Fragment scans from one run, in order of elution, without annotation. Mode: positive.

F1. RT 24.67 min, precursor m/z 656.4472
++++, above 70% of base peak: 656.4482
+, below 10%: 283.2650, 307.2646, 309.2791, 625.4293, 625.9290, 653.9722, 654.4680

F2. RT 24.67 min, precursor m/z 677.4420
++++, above 70% of base peak: 677.4434
++, 10-30%: 647.4430
+, below 10%: 281.2492, 309.2796, 675.4828

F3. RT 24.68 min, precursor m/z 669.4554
++++, above 70% of base peak: 669.4553
+, below 10%: 307.2639, 308.2675, 309.2796, 310.2834

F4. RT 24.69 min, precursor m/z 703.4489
++++, above 70% of base peak: 669.4552, 669.9568
+++, 30-70%: 670.4591
++, 10-30%: 670.9598
+, below 10%: 90.9772, 226.9522, 362.9274, 671.4626, 701.4800, 701.5814

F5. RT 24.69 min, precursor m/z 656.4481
++++, above 70% of base peak: 656.4475
+, below 10%: 81.0698, 283.2638, 307.2640, 308.2671, 309.2798, 625.4283, 625.9330, 653.9741, 654.4597

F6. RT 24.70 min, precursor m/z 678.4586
++++, above 70% of base peak: 678.4606
+, below 10%: 281.2475, 309.2780, 647.4423, 647.9426, 648.4468, 675.9856, 676.4863

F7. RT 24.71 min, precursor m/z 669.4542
++++, above 70% of base peak: 669.4556
+, below 10%: 307.2639, 308.2676, 309.2798, 310.2826

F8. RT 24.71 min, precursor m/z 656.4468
++++, above 70% of base peak: 656.4468
+, below 10%: 283.2635, 307.2637, 309.2799, 653.9744, 654.4687

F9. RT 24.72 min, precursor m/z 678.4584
++++, above 70% of base peak: 678.4600
++, 10-30%: 647.4426
+, below 10%: 281.2499, 309.2787, 647.9443, 648.4479, 675.9860, 676.4872

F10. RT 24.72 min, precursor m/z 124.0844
++++, above 70% of base peak: 124.0873
+++, 30-70%: 122.0967
+, below 10%: 62.9289, 64.9271, 77.0385, 79.0543, 83.0604, 106.0657, 107.0727, 121.9662

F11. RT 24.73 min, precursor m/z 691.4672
++++, above 70% of base peak: 691.4684
+, below 10%: 307.2635, 309.2798, 656.4470, 656.9490, 657.4498, 657.9529

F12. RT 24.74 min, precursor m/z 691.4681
++++, above 70% of base peak: 691.4686
+, below 10%: 307.2639, 309.2802, 656.4476, 656.9498, 657.4469

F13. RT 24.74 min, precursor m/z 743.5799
++++, above 70% of base peak: 743.5807
+, below 10%: 265.9625, 605.3826, 606.3876, 678.4613, 678.9643, 691.4670, 691.9715, 741.5188, 742.0280

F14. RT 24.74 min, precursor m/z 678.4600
++++, above 70% of base peak: 678.4608
+, below 10%: 281.2480, 307.2631, 309.2796, 647.4431, 647.9440, 648.4406, 675.9890, 676.4596, 676.4881

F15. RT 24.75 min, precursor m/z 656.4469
++++, above 70% of base peak: 656.4476
+, below 10%: 283.2640, 307.2638, 653.9704, 654.4708

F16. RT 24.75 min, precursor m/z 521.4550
++++, above 70% of base peak: 521.4542
++, 10-30%: 519.4936

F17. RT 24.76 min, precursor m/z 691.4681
++++, above 70% of base peak: 691.4684
+, below 10%: 307.2639, 308.2671, 309.2796, 310.2821, 656.4470

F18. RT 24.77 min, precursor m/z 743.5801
++++, above 70% of base peak: 743.5797
+, below 10%: 226.9525, 265.9630, 605.3819, 678.4587, 678.9629, 691.4696, 691.9707, 692.4721, 742.0294

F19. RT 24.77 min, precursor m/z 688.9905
++++, above 70% of base peak: 307.2639, 309.2800
++, 10-30%: 308.2672, 310.2826, 687.4650
+, below 10%: 67.0536, 69.0701, 81.0698, 95.0856, 656.4495

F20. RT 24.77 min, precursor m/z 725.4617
++++, above 70% of base peak: 691.4693, 691.9714
+++, 30-70%: 692.4727
++, 10-30%: 692.9742
+, below 10%: 656.4453, 669.4588, 693.4765, 723.4954, 723.6002

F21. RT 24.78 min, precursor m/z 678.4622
++++, above 70% of base peak: 678.4614
+, below 10%: 283.2655, 307.2641, 309.2803, 647.4457, 647.9451, 675.9849, 676.4859

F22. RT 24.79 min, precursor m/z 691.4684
++++, above 70% of base peak: 691.4686
+, below 10%: 307.2639, 308.2675, 309.2799, 310.2832

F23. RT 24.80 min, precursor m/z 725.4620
++++, above 70% of base peak: 691.4677, 691.9691
+++, 30-70%: 692.4705
++, 10-30%: 692.9725
+, below 10%: 693.4748, 723.4927, 723.5948

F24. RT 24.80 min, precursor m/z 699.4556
++++, above 70% of base peak: 699.4543
++, 10-30%: 669.4557
+, below 10%: 226.9510, 309.2792, 669.9575, 697.4969

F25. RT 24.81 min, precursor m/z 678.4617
++++, above 70% of base peak: 678.4601
+, below 10%: 283.2635, 307.2631, 309.2794, 647.4405, 675.9855, 676.4875

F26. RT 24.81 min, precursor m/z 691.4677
++++, above 70% of base peak: 691.4683
+, below 10%: 307.2637, 308.2674, 309.2797, 310.2833

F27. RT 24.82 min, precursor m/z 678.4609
++++, above 70% of base peak: 678.4603
+, below 10%: 283.2635, 284.2668, 307.2650, 308.2677, 309.2798, 647.4417, 675.9838, 676.4865

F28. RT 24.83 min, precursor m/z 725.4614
++++, above 70% of base peak: 691.4683, 691.9700
+++, 30-70%: 692.4711
++, 10-30%: 692.9724
+, below 10%: 693.4767, 723.4962

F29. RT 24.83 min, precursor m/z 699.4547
++++, above 70% of base peak: 699.4554
+, below 10%: 281.2475, 309.2796, 669.4564, 669.9545, 697.4979

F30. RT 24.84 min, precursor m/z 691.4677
++++, above 70% of base peak: 691.4680
+, below 10%: 307.2641, 308.2677, 309.2797, 310.2827

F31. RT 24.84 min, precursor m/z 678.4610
++++, above 70% of base peak: 678.4600
+, below 10%: 81.0693, 283.2635, 307.2639, 675.9824, 676.4766

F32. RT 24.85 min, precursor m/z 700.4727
++++, above 70% of base peak: 700.4727
+, below 10%: 281.2473, 309.2805, 669.4549, 669.9582, 697.9990, 698.4994

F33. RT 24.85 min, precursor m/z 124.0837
++++, above 70% of base peak: 124.0871
+++, 30-70%: 122.0966
+, below 10%: 62.9288, 64.9270, 77.0384, 79.0542, 83.0603, 106.0654, 107.0725, 121.9666

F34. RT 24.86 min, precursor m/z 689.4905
++++, above 70% of base peak: 307.2638, 309.2795, 687.4668
+++, 30-70%: 687.9677
++, 10-30%: 81.0700, 95.0855, 308.2670, 310.2832
+, below 10%: 67.0543, 69.0695

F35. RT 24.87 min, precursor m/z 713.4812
++++, above 70% of base peak: 713.4813
+, below 10%: 307.2622, 309.2791, 441.3673, 678.4594, 678.9629, 679.4638, 679.9655, 711.4168, 711.5934

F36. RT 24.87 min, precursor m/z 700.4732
++++, above 70% of base peak: 700.4723
+, below 10%: 281.2483, 309.2802, 669.4540, 669.9585, 670.4569, 697.9963, 698.4991

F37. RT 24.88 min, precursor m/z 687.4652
++++, above 70% of base peak: 687.4657
+++, 30-70%: 307.2637, 309.2785
+, below 10%: 67.0538, 69.0697, 81.0696, 93.0699, 95.0853, 308.2670, 310.2826

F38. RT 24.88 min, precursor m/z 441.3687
++++, above 70% of base peak: 441.3676
++, 10-30%: 441.2390

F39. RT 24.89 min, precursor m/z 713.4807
++++, above 70% of base peak: 713.4805
+, below 10%: 307.2635, 308.2660, 309.2795, 310.2827, 678.4596

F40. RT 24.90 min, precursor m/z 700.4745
++++, above 70% of base peak: 700.4731
+, below 10%: 226.9511, 281.2478, 283.2648, 309.2797, 669.4526, 669.9545, 698.0009, 698.5006

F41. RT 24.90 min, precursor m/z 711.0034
++++, above 70% of base peak: 307.2635, 309.2793
++, 10-30%: 81.0694, 95.0861, 308.2667, 310.2832
+, below 10%: 67.0542, 93.0695, 709.4813, 711.0013

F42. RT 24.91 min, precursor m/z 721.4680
++++, above 70% of base peak: 721.4688
++, 10-30%: 691.4695
+, below 10%: 691.9716, 719.5096

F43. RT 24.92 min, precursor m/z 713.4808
++++, above 70% of base peak: 713.4810
+, below 10%: 307.2639, 308.2674, 309.2794, 310.2836

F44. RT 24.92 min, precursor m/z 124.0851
++++, above 70% of base peak: 124.0869
+++, 30-70%: 122.0964
+, below 10%: 62.9287, 64.9269, 77.0384, 79.0538, 83.0601, 106.0649, 107.0720, 121.9665

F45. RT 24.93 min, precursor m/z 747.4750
++++, above 70% of base peak: 713.4797, 713.9815
+++, 30-70%: 714.4827
++, 10-30%: 714.9844
+, below 10%: 715.4865, 745.5040

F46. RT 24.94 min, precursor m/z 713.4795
++++, above 70% of base peak: 713.4802
+, below 10%: 307.2635, 308.2673, 309.2789, 310.2835

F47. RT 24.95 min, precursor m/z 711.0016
++++, above 70% of base peak: 307.2635, 309.2788
++, 10-30%: 81.0697, 308.2665, 310.2824, 709.4776
+, below 10%: 67.0539, 69.0697, 95.0854, 710.9971

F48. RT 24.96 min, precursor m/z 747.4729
++++, above 70% of base peak: 713.4814, 713.9830
+++, 30-70%: 714.4844
++, 10-30%: 714.9873
+, below 10%: 715.4857, 745.1769, 745.5066

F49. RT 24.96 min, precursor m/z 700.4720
++++, above 70% of base peak: 700.4727
+, below 10%: 90.9764, 226.9512, 283.2641, 284.2674, 307.2638, 309.2784, 362.9274, 697.9959, 698.4977

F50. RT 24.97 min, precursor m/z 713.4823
++++, above 70% of base peak: 713.4816
+, below 10%: 307.2637, 308.2672, 309.2795, 310.2832

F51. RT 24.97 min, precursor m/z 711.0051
++++, above 70% of base peak: 307.2634, 309.2793
+++, 30-70%: 709.4769
++, 10-30%: 95.0858, 308.2673, 310.2826
+, below 10%: 67.0536, 69.0693, 81.0696, 109.1012

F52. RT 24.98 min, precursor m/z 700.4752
++++, above 70% of base peak: 700.4731
+, below 10%: 90.9765, 226.9516, 283.2641, 284.2671, 307.2639, 308.2669, 362.9264, 697.9977, 698.4979

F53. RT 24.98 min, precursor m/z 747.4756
++++, above 70% of base peak: 713.4814, 713.9830
+++, 30-70%: 714.4850
++, 10-30%: 714.9858
+, below 10%: 715.4841, 745.5056

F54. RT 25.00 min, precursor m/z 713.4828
++++, above 70% of base peak: 713.4813
+, below 10%: 307.2642, 308.2675, 309.2793, 310.2830

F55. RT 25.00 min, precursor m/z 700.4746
++++, above 70% of base peak: 700.4728
+, below 10%: 90.9768, 95.0852, 226.9509, 283.2636, 307.2632, 362.9281, 697.9994, 698.4990

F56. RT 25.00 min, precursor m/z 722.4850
++++, above 70% of base peak: 722.4844
+, below 10%: 226.9514, 281.2481, 309.2790, 691.4669, 691.9690, 692.4711, 720.0110, 720.5099

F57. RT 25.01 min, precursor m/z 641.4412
++++, above 70% of base peak: 641.4422
+, below 10%: 639.4055

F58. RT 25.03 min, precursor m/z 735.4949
++++, above 70% of base peak: 735.4942
+, below 10%: 116.0705, 307.2639, 309.2780, 700.4725, 700.9758, 701.4750

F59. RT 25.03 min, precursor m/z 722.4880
++++, above 70% of base peak: 722.4849
+, below 10%: 281.2484, 309.2789, 691.4679, 691.9686, 692.4740, 720.0139, 720.5099

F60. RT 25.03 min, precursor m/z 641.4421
++++, above 70% of base peak: 641.4415
+, below 10%: 639.5521

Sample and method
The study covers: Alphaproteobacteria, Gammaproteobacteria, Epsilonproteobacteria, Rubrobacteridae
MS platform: maXis
Extract: acetone extract of biomass
Method: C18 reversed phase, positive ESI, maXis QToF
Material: bacterial cells
Study: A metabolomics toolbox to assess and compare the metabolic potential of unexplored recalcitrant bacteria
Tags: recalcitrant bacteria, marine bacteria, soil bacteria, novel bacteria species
